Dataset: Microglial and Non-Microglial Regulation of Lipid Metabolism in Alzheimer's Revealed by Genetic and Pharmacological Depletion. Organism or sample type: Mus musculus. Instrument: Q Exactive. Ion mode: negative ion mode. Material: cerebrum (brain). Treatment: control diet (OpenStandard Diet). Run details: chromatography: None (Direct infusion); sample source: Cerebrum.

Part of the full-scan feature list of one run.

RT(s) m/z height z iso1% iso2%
80 737.993 4.2e4 - - -
80 728.510 2.2e4 - - -
80 725.992 2.1e4 - - -
80 765.523 1.8e4 - - -
80 762.999 1.5e4 - - -
80 785.488 1.4e4 - - -
80 620.918 1.3e4 - - -
80 797.513 1.2e4 - - -
80 828.510 1.2e4 - - -
81 812.536 3.4e4 - - -
81 713.993 2.0e4 2 71 -
81 734.468 1.5e4 2 109 -
81 712.985 1.4e4 - - -
81 711.474 1.4e4 - - -
81 892.946 1.3e4 - - -
81 940.946 1.2e4 - - -
82 760.484 3.6e4 2 107 -
82 740.007 1.7e4 2 46 -
82 749.528 1.7e4 - - -
82 678.401 1.5e4 - - -
82 843.591 1.3e4 - - -
82 738.499 7.0e4 2 69 -
82 728.008 4.4e4 - - -
82 751.503 2.7e4 - - -
82 877.623 1.2e4 - - -
82 835.562 1.2e4 - - -
82 781.516 1.1e4 - - -
84 901.541 2.3e4 1 60 -
85 874.604 1.8e4 - - -
85 927.933 1.4e4 - - -
85 853.843 1.2e4 - - -
85 824.573 1.1e4 - - -
85 694.953 1.9e4 - - -
86 773.992 3.5e4 - - -
86 973.833 1.5e4 - - -
86 838.538 1.4e4 - - -
86 780.527 2.1e4 - - -
86 723.977 1.8e4 - - -
86 815.561 1.6e4 - - -
86 842.948 1.1e4 - - -
87 772.483 3.0e4 - - -
87 724.497 1.7e4 - - -
87 834.566 1.6e4 - - -
87 814.593 1.2e4 - - -
87 749.491 6.0e4 - - -
87 594.960 1.7e4 - - -
87 807.547 1.6e4 - - -
87 712.483 1.4e4 - - -
88 893.618 1.5e4 - - -
88 744.950 1.3e4 - - -
88 996.971 1.6e4 - - -
89 835.563 1.7e4 - - -
89 971.939 1.4e4 - - -
90 720.856 1.8e4 - - -
94 813.545 1.9e4 - - -
94 699.494 3.5e4 - - -
94 735.977 3.2e4 - - -
94 892.614 2.9e4 - - -
94 861.591 2.6e4 - - -
94 842.588 2.4e4 - - -
94 844.604 1.8e4 3 102 -
95 816.573 7.1e4 - - -
95 790.549 5.9e4 - - -
95 737.491 5.5e4 - - -
95 886.603 4.5e4 - - -
95 892.530 3.9e4 - - -
95 814.558 3.6e4 - - -
95 816.925 3.0e4 - - -
95 604.965 3.0e4 - - -
95 894.941 2.5e4 - - -
95 834.484 2.0e4 - - -
95 892.641 1.9e4 - - -
95 911.558 1.8e4 - - -
95 806.543 3.2e4 1 60 -
95 747.977 2.8e4 - - -
95 854.494 2.0e4 - - -
96 710.904 1.8e4 - - -
96 558.953 3.0e5 - - -
96 660.446 2.4e5 - - -
96 856.927 1.5e5 - - -
96 774.935 1.3e5 - - -
96 640.946 1.3e5 - - -
96 575.954 1.2e5 - - -
96 650.940 1.1e5 - - -
96 920.922 9.9e4 - - -
96 628.909 9.8e4 - - -
96 754.938 9.7e4 1 22 -
96 954.923 9.5e4 - - -
96 720.937 8.5e4 - - -
96 674.943 7.7e4 - - -
96 788.940 5.9e4 - - -
96 704.942 4.5e4 - - -
96 812.538 4.0e4 - - -
96 866.922 3.9e4 - - -
96 706.937 3.5e4 - - -
96 620.960 3.1e4 - - -
96 636.954 2.8e4 - - -
96 934.940 2.1e4 - - -
97 826.935 1.3e5 - - -
97 654.945 1.1e5 1 33 -
97 820.930 9.8e4 1 34 -
97 554.951 8.5e4 - - -
97 588.953 7.7e4 - - -
97 986.912 6.3e4 - - -
97 917.924 6.1e4 - - -
97 604.948 5.6e4 - - -
97 652.948 4.4e4 - - -
97 804.934 4.0e4 - - -
97 810.897 3.9e4 - - -
97 606.961 3.9e4 - - -
97 738.943 3.8e4 - - -
97 770.933 3.2e4 - - -
97 707.937 3.2e4 - - -
97 694.909 3.2e4 - - -
97 584.961 3.2e4 - - -
97 550.947 2.9e4 - - -
97 670.956 2.8e4 - - -
97 718.957 2.5e4 - - -
97 772.946 2.2e4 - - -
97 995.382 2.3e4 - - -
98 688.947 6.8e4 - - -
98 760.900 3.0e4 - - -
98 654.961 2.5e4 - - -
98 609.947 1.0e6 - - -
98 576.951 5.4e5 - - -
98 575.945 3.3e5 - - -
98 590.949 3.2e5 - - -
98 580.961 3.0e5 - - -
98 690.942 2.8e5 - - -
98 624.951 2.6e5 - - -
98 790.936 2.3e5 - - -
98 567.948 2.1e5 - - -
98 617.944 2.0e5 - - -
98 824.933 1.5e5 - - -
98 595.913 1.0e5 - - -
98 551.953 9.0e4 - - -
98 593.951 8.1e4 - - -
98 630.958 8.0e4 - - -
98 656.940 7.8e4 - - -
98 807.930 7.1e4 - - -
98 618.446 5.6e4 - - -
98 620.943 5.5e4 - - -
98 922.917 5.1e4 - - -
98 801.432 4.4e4 - - -
98 886.919 4.2e4 - - -
98 668.960 4.0e4 - - -
98 586.957 3.5e4 - - -
98 583.951 3.3e4 - - -
98 562.917 3.3e4 - - -
98 602.969 2.9e4 - - -
98 670.941 2.7e4 - - -
98 720.953 2.6e4 - - -
98 974.828 2.2e4 - - -
99 806.930 4.8e4 - - -
99 984.418 3.1e4 - - -
99 710.372 2.0e4 - - -
99 553.967 1.7e4 - - -
99 659.449 4.9e4 - - -
99 701.943 4.7e4 - - -
99 727.905 4.4e4 - - -
99 962.970 2.4e4 - - -
100 626.948 3.7e5 - - -
100 591.949 1.7e5 - - -
100 717.938 1.4e5 - - -
100 678.905 1.0e5 - - -
100 585.451 6.3e4 - - -
100 661.904 4.8e4 - - -
100 843.932 4.7e4 - - -
100 683.935 4.4e4 - - -
100 677.908 3.7e4 - - -
100 675.443 3.2e4 - - -
100 577.955 2.8e4 - - -
100 827.436 2.7e4 - - -
100 679.406 2.6e4 - - -
100 773.491 2.5e4 - - -
100 762.400 2.4e4 - - -
100 879.394 2.2e4 - - -
100 791.935 1.6e5 - - -
100 684.942 1.1e5 - - -
100 957.921 1.1e5 - - -
100 892.422 8.6e4 - - -
100 559.455 6.8e4 - - -
100 742.442 6.1e4 - - -
100 894.887 6.0e4 - - -
100 940.923 5.1e4 - - -
100 622.955 5.0e4 - - -
100 723.494 5.0e4 - - -
100 827.898 4.4e4 - - -
100 852.572 4.1e4 - - -
100 866.500 4.0e4 - - -
100 722.949 3.6e4 - - -
100 729.404 3.5e4 - - -
100 960.887 3.4e4 - - -
100 760.483 3.3e4 - - -
100 884.425 3.2e4 2 98 -
100 858.428 3.1e4 - - -
100 993.882 3.1e4 - - -
100 725.488 2.9e4 - - -
100 813.545 2.1e4 - - -
101 976.420 1.5e5 - - -
101 627.450 1.1e5 - - -
101 911.888 8.7e4 - - -
101 877.894 4.6e4 - - -
101 581.964 4.6e4 - - -
101 775.437 4.3e4 - - -
101 701.439 4.1e4 - - -
101 927.886 3.8e4 - - -
101 672.953 3.3e4 - - -
101 871.931 2.7e4 - - -
101 822.925 2.7e4 - - -
101 623.973 2.6e4 - - -
101 822.942 2.5e4 - - -
101 692.940 1.0e6 1 6 -
101 659.944 8.4e5 - - -
101 742.937 7.4e5 1 9 -
101 792.933 7.1e5 1 7 -
101 825.929 6.8e5 - - -
101 675.938 6.5e5 - - -
101 709.941 5.9e5 1 7 -
101 808.928 4.0e5 1 68 11
101 643.445 3.1e5 - - -
101 942.922 2.8e5 - - -
101 941.917 2.6e5 - - -
101 593.448 2.5e5 - - -
101 743.438 2.5e5 - - -
101 826.431 2.4e5 - - -
101 891.921 2.4e5 - - -
101 793.435 2.1e5 - - -
101 726.437 2.0e5 2 93 -
101 841.926 2.0e5 - - -
101 876.427 1.9e5 2 57 -
101 926.424 1.8e5 - - -
101 859.426 1.8e5 2 128 -
101 843.431 1.8e5 - - -
101 959.419 1.7e5 2 58 -
101 974.915 1.6e5 - - -
101 724.942 1.4e5 - - -
101 850.926 1.3e5 - - -
101 750.933 1.3e5 - - -
101 577.453 1.3e5 - - -
101 874.927 1.3e5 - - -
101 893.427 1.3e5 - - -
101 924.923 1.2e5 - - -
101 992.415 1.2e5 2 192 -
101 817.932 1.0e5 - - -
101 759.432 9.8e4 - - -
101 907.924 9.6e4 - - -
101 728.902 9.2e4 - - -
101 811.895 8.7e4 - - -
101 740.939 8.5e4 - - -
101 695.906 8.0e4 - - -
101 994.880 7.7e4 - - -
101 828.896 7.4e4 - - -
101 983.916 7.0e4 - - -
101 950.919 6.8e4 - - -
101 783.929 6.6e4 - - -
101 643.947 6.6e4 - - -
101 792.435 6.4e4 - - -
101 840.931 6.3e4 - - -
101 878.892 6.1e4 - - -
101 784.935 5.8e4 - - -
101 751.435 5.7e4 - - -
101 651.946 5.0e4 1 43 -
101 674.482 4.5e4 - - -
101 921.927 4.5e4 - - -
101 834.930 4.3e4 - - -
101 735.441 4.3e4 1 63 -
101 977.882 4.3e4 - - -
101 860.893 4.1e4 - - -
101 685.444 4.1e4 - - -
101 594.915 3.9e4 - - -
101 988.927 3.8e4 - - -
101 912.390 3.7e4 - - -
101 901.425 3.6e4 - - -
101 904.925 3.6e4 - - -
101 993.923 3.2e4 - - -
101 980.934 3.0e4 - - -
102 592.946 1.1e6 - - -
102 775.932 7.2e5 1 19 -
102 725.935 6.9e5 1 27 -
102 875.925 5.5e5 1 20 -
102 842.930 5.2e5 - - -
102 908.921 4.6e5 1 32 -
102 958.917 4.6e5 1 21 -
102 759.937 4.4e5 - - -
102 925.922 4.4e5 - - -
102 892.926 4.0e5 - - -
102 975.918 3.8e5 1 23 -
102 758.930 3.2e5 - - -
102 693.442 2.9e5 - - -
102 610.449 2.7e5 - - -
102 608.951 2.6e5 - - -
102 776.434 2.4e5 2 57 -
102 584.949 2.2e5 - - -
102 691.943 2.2e5 - - -
102 710.444 2.0e5 - - -
102 676.440 2.0e5 1 40 -
102 680.954 1.7e5 1 18 -
102 990.921 1.6e5 - - -
102 890.929 1.6e5 - - -
102 809.429 1.5e5 1 65 -
102 956.920 1.4e5 - - -
102 767.935 1.3e5 - - -
102 760.439 1.3e5 - - -
102 756.934 1.3e5 1 46 -
102 800.930 1.2e5 - - -
102 943.424 1.1e5 - - -
102 734.938 1.0e5 - - -
102 780.948 1.0e5 - - -
102 600.943 9.1e4 - - -
102 761.898 9.0e4 - - -
102 861.891 8.7e4 - - -
102 933.920 8.6e4 - - -
102 854.931 8.1e4 - - -
102 642.447 7.6e4 - - -
102 711.901 7.1e4 - - -
102 975.418 6.9e4 - - -
102 880.941 6.6e4 - - -
102 910.429 6.3e4 - - -
102 568.449 6.2e4 - - -
102 928.889 5.8e4 - - -
102 733.932 5.4e4 - - -
102 556.964 5.2e4 - - -
102 888.934 5.2e4 - - -
102 906.923 5.1e4 - - -
102 668.443 5.0e4 - - -
102 761.513 5.0e4 - - -
102 730.951 4.8e4 - - -
102 967.921 4.6e4 - - -
102 718.440 4.6e4 - - -
102 794.893 4.5e4 - - -
102 560.953 4.3e4 - - -
102 851.429 4.2e4 - - -
102 838.937 4.0e4 - - -
102 812.396 4.0e4 - - -
102 576.456 3.9e4 - - -
102 779.401 3.7e4 - - -
102 945.385 3.6e4 - - -
102 807.498 3.6e4 - - -
102 728.009 3.4e4 - - -
102 934.421 3.3e4 - - -
102 868.430 3.0e4 - - -
102 602.452 3.0e4 2 70 -
102 853.947 3.0e4 - - -
102 744.899 2.9e4 - - -
102 627.950 2.8e4 - - -
102 796.510 2.8e4 - - -
102 753.954 2.8e4 - - -
102 822.575 2.7e4 - - -
102 988.840 2.7e4 - - -
102 784.431 2.6e4 - - -
102 753.900 2.5e4 - - -
102 804.952 2.4e4 - - -
102 718.957 2.2e4 - - -
102 628.368 2.1e4 - - -
102 641.945 2.4e5 - - -
102 708.935 2.2e5 - - -
102 658.947 1.6e5 - - -
102 609.452 6.1e4 - - -
102 578.912 6.1e4 - - -
102 638.950 5.2e4 - - -
102 635.447 4.8e4 - - -
102 610.950 4.8e4 - - -
102 795.900 4.0e4 - - -
102 646.953 3.5e4 - - -
102 601.445 3.2e4 - - -
102 938.929 3.1e4 - - -
102 772.483 2.6e4 - - -
103 991.913 2.9e5 - - -
103 857.928 8.8e4 - - -
103 900.923 7.5e4 - - -
103 867.928 6.9e4 - - -
103 572.959 4.8e4 - - -
103 566.950 4.1e4 - - -
103 960.425 3.9e4 - - -
103 817.576 3.8e4 - - -
103 644.912 3.6e4 - - -
103 862.393 3.6e4 - - -
103 686.951 3.1e4 - - -
103 816.927 2.7e4 - - -
103 943.887 2.4e4 - - -
103 812.578 2.4e4 - - -
104 942.419 1.2e5 - - -
104 961.884 7.7e4 - - -
104 860.432 6.6e4 - - -
104 910.890 4.4e4 - - -
104 943.925 4.0e4 - - -
104 725.440 3.9e4 - - -
104 958.421 3.6e4 - - -
104 774.525 3.1e4 - - -
104 789.959 2.4e4 - - -
105 785.438 2.3e4 - - -
105 746.405 2.0e4 - - -
105 667.942 1.8e5 - - -
105 778.899 1.0e5 - - -
105 768.436 5.1e4 - - -
105 845.896 4.5e4 - - -
105 951.422 3.4e4 - - -
105 829.398 3.2e4 - - -
105 556.947 3.2e4 - - -
